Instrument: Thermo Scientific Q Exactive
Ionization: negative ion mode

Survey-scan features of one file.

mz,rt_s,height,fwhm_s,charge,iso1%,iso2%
174.947,952,1.5e6,136,-,-,-
294.993,956,4.5e5,76,1,7,-
96.960,956,7.3e5,29,-,-,-
119.035,959,2.3e6,2,-,-,-
120.035,959,4.7e5,2,-,-,-
121.031,962,9.3e5,3,-,-,-
119.035,962,1.7e6,2,-,-,-
75.008,962,1.4e6,3,-,-,-
103.040,962,4.7e5,2,-,-,-
119.035,969,1.6e6,2,-,-,-
119.035,976,1.4e6,2,1,4,64
75.008,976,1.4e6,2,1,2,4
130.087,976,1.2e6,3,1,6,-
116.072,976,5.9e5,3,1,5,-
103.040,976,4.1e5,2,-,-,-
121.031,979,3.0e6,2,-,-,-
119.035,979,1.5e6,2,-,-,-
120.035,979,6.0e5,2,-,-,-
121.030,982,3.3e6,2,-,-,-
119.035,982,2.9e6,2,1,5,1
75.008,982,1.7e6,2,-,-,-
120.035,982,4.6e5,2,1,6,-
119.035,989,2.0e6,2,-,-,-
120.035,989,4.3e5,2,-,-,-
134.047,993,2.4e6,7,1,5,-
75.008,993,1.5e6,4,1,2,-
119.035,993,1.5e6,2,-,-,-
94.030,993,6.3e5,2,-,-,-
109.041,993,4.4e5,2,-,-,-
123.056,993,4.3e5,2,-,-,-
135.045,993,4.3e5,2,-,-,-
119.035,996,1.9e6,2,1,5,58
103.040,996,4.1e5,3,-,-,-
119.035,1006,1.8e6,2,-,-,-
134.047,1010,2.3e6,5,1,6,-
130.061,1010,4.1e5,2,-,-,-
130.087,1012,1.4e6,5,1,6,-
119.035,1012,1.2e6,2,1,5,-
120.035,1012,4.0e5,2,-,-,-
96.960,1024,5.6e5,58,-,-,-
195.906,1026,8.0e5,127,-,-,-
194.906,1027,4.8e6,128,-,-,-
272.883,1027,4.2e5,83,-,-,-
389.291,1032,5.3e5,2,1,17,-
130.087,1039,7.3e5,5,1,7,-
119.035,1047,1.2e6,4,1,4,108
235.953,1057,2.4e6,86,-,-,-
313.931,1058,3.8e5,69,1,17,-
126.905,1062,1.9e6,147,-,-,-
134.047,1063,1.5e6,4,1,6,-
172.958,1068,2.6e6,107,-,-,-
232.979,1070,4.1e5,101,-,-,-
156.001,1070,5.3e5,207,-,-,-
155.002,1071,1.0e7,206,1,2,4
119.035,1071,1.4e6,2,1,6,-
154.947,1074,1.0e6,74,-,-,-
76.970,1077,4.3e5,32,-,-,-
95.980,1078,4.3e5,108,-,-,-
94.981,1080,7.7e6,142,-,-,-
119.035,1082,9.3e5,2,-,-,-
